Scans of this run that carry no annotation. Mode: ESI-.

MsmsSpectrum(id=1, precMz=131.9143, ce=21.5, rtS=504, ms2=[(99.9242, 190), (100.9321, 42), (115.9192, 999)])

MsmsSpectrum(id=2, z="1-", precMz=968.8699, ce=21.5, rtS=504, ms2=[(99.9245, 33), (100.9320, 203), (113.9244, 28), (115.9193, 502), (156.9797, 76), (158.9742, 999), (159.9741, 36), (219.1155, 45), (219.1337, 39), (338.3741, 28), (487.5730, 32), (891.8345, 31)])

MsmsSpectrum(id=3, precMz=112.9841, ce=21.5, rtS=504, ms2=[(68.9942, 999), (112.9842, 102)])

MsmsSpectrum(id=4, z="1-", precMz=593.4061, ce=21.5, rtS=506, ms2=[(79.1088, 769), (99.1160, 825), (172.1308, 919), (247.8107, 997), (507.3456, 999)])

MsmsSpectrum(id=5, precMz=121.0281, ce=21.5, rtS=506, ms2=[(55.8988, 29), (58.0586, 30), (113.9548, 32), (121.0281, 999)])

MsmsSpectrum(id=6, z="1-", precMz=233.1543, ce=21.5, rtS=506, ms2=[(93.9966, 18), (98.1197, 18), (219.2316, 34), (233.1544, 999)])

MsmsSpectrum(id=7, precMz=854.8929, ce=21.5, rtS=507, ms2=[(202.2130, 584), (277.2166, 999), (404.4841, 644), (548.3141, 684)])

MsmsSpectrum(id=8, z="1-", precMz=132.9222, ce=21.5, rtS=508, ms2=[(100.9321, 47), (115.9193, 999), (116.9192, 38), (132.9222, 216)])

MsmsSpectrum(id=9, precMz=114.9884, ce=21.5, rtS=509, ms2=[(68.9942, 340), (97.9298, 131), (99.9243, 999), (114.9880, 46)])

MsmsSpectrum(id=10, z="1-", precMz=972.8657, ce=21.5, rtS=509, ms2=[(74.9211, 25), (100.9320, 210), (115.9193, 578), (116.9195, 44), (156.9796, 37), (158.9744, 999), (159.9749, 34), (160.9728, 44), (170.0914, 26), (347.0413, 30), (366.0495, 27), (416.2074, 28), (578.2527, 27), (860.6027, 34)])

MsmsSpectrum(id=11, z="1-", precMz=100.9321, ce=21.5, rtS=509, ms2=[(56.9367, 9), (100.9321, 999)])

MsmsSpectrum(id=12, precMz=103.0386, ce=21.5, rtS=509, ms2=[(57.0331, 999), (59.0487, 334), (100.9242, 877), (103.0385, 524)])

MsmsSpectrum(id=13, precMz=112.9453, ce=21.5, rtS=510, ms2=[(68.9942, 999)])

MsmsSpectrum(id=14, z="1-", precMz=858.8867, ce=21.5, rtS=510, ms2=[(68.8803, 284), (71.0601, 290), (81.9504, 315), (219.1178, 999), (336.3528, 382), (695.2072, 352), (738.9314, 439), (776.8954, 464), (852.4665, 378)])

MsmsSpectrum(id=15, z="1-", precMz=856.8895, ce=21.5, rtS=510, ms2=[(64.8968, 100), (69.9993, 999), (112.9844, 121), (123.9298, 102), (205.9628, 111), (252.7335, 124), (407.4831, 116), (664.9778, 168), (666.9659, 141), (700.9567, 198), (702.9531, 189), (730.5930, 110), (736.9398, 151), (738.9315, 217)])

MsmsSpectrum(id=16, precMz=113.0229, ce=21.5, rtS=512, ms2=[(68.9942, 999)])

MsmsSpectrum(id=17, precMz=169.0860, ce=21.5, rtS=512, ms2=[(50.9442, 115), (71.0486, 160), (125.0958, 999), (169.0859, 438)])

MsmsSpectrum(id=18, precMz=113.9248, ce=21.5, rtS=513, ms2=[(59.0488, 34), (68.9942, 790), (69.9976, 710), (97.9299, 121), (113.9248, 999)])

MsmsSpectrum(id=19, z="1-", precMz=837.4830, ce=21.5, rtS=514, ms2=[(89.8858, 19), (93.0563, 48), (97.1141, 19), (144.1257, 24), (245.9557, 22), (270.2321, 22), (837.4826, 999)])

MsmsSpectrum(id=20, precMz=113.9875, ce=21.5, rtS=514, ms2=[(59.0488, 33), (68.9942, 999), (69.9975, 908), (75.9753, 32), (97.9300, 129), (113.9875, 197)])

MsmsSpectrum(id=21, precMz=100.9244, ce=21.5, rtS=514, ms2=[(51.9142, 11), (100.9245, 999)])

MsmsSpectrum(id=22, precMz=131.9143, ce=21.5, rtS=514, ms2=[(99.9244, 192), (100.9320, 39), (115.9193, 999)])

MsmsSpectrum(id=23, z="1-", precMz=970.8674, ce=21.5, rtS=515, ms2=[(100.9321, 143), (115.9192, 522), (156.9800, 39), (158.9743, 999), (159.9754, 34), (160.9735, 21)])

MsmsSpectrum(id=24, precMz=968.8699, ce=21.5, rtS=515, ms2=[(100.9322, 154), (115.9193, 488), (156.9802, 60), (158.9744, 999), (159.9757, 23)])

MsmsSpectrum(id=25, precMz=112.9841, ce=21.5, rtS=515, ms2=[(68.9942, 999), (112.9842, 96)])

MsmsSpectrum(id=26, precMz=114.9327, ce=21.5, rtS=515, ms2=[(68.9941, 267), (97.9298, 105), (99.9243, 557), (101.8509, 27), (114.9327, 999)])

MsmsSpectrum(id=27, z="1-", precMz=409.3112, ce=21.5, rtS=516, ms2=[(70.4545, 42), (133.1740, 8), (251.2073, 7), (409.3109, 999)])

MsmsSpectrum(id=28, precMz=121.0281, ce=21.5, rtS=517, ms2=[(67.5147, 33), (69.5169, 450), (87.1138, 28), (97.2657, 37), (117.5771, 35), (121.0280, 999)])

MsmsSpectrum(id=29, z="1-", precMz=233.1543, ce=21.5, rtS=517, ms2=[(52.0516, 22), (71.9231, 16), (162.9952, 19), (189.1836, 17), (233.1544, 999)])

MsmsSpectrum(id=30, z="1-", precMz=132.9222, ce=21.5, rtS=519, ms2=[(100.9321, 51), (115.9193, 999), (116.9194, 42), (132.9221, 217)])

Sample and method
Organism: Solanum lycopersicum
Acquired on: Thermo Q Exactive Plus Orbitrap
Sample: material: roots; method: C30 reversed phase, negative mode; treatment: hypoxia (48 h waterlogging); extract: isopropanol/chloroform/methanol lipid extraction; strain: Moneymaker; chromatography: Reversed phase; Thermo Accucore C30 (150 x 2.1mm,2.6um)
Dataset: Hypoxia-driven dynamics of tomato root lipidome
